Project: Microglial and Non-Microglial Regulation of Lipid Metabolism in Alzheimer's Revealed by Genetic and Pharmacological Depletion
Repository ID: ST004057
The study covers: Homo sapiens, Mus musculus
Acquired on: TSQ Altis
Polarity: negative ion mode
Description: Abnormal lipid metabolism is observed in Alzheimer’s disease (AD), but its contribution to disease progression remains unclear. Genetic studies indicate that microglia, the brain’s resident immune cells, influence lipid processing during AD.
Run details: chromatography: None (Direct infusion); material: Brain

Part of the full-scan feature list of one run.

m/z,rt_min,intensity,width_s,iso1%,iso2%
701.5,0.21,1.8e5,19,-,-
761.5,0.21,1.2e5,16,-,-
802.4,0.21,8.9e4,7,-,-
863.5,0.21,8.2e4,30,-,-
601.4,0.21,7.7e4,24,-,-
731.5,0.21,7.6e4,21,-,-
712.5,0.21,6.8e4,11,72,-
800.9,0.21,6.2e4,3,-,-
631.3,0.21,6.1e4,8,-,-
603.1,0.21,6.1e4,10,-,-
892.6,0.21,5.7e4,7,-,-
667.9,0.21,5.4e4,12,-,-
899.2,0.21,5.0e4,12,-,-
907.5,0.21,4.9e4,17,-,-
651.2,0.21,4.9e4,10,-,-
661.3,0.21,4.5e4,14,-,-
952.2,0.21,3.9e4,18,-,-
930.0,0.21,3.7e4,12,-,-
933.8,0.21,3.1e4,6,-,-
948.2,0.21,2.2e4,8,-,-
857.3,0.23,8.9e4,6,-,-
724.3,0.23,8.3e4,6,-,-
732.0,0.23,8.2e4,3,-,-
677.2,0.23,7.1e4,5,-,-
629.2,0.23,6.5e4,7,-,-
737.4,0.23,5.7e4,13,-,-
642.6,0.23,5.5e4,16,-,-
618.7,0.23,5.3e4,13,-,-
913.6,0.23,5.2e4,24,-,-
969.6,0.23,4.6e4,7,-,-
935.7,0.23,4.5e4,11,-,-
975.7,0.23,4.2e4,7,-,-
894.8,0.23,4.0e4,18,-,-
996.7,0.23,3.8e4,9,-,-
975.1,0.23,3.7e4,13,-,-
753.6,0.24,2.9e5,10,-,-
804.1,0.24,1.1e5,6,-,-
848.5,0.24,1.1e5,42,-,-
680.4,0.24,8.1e4,14,-,-
657.5,0.24,7.3e4,13,-,-
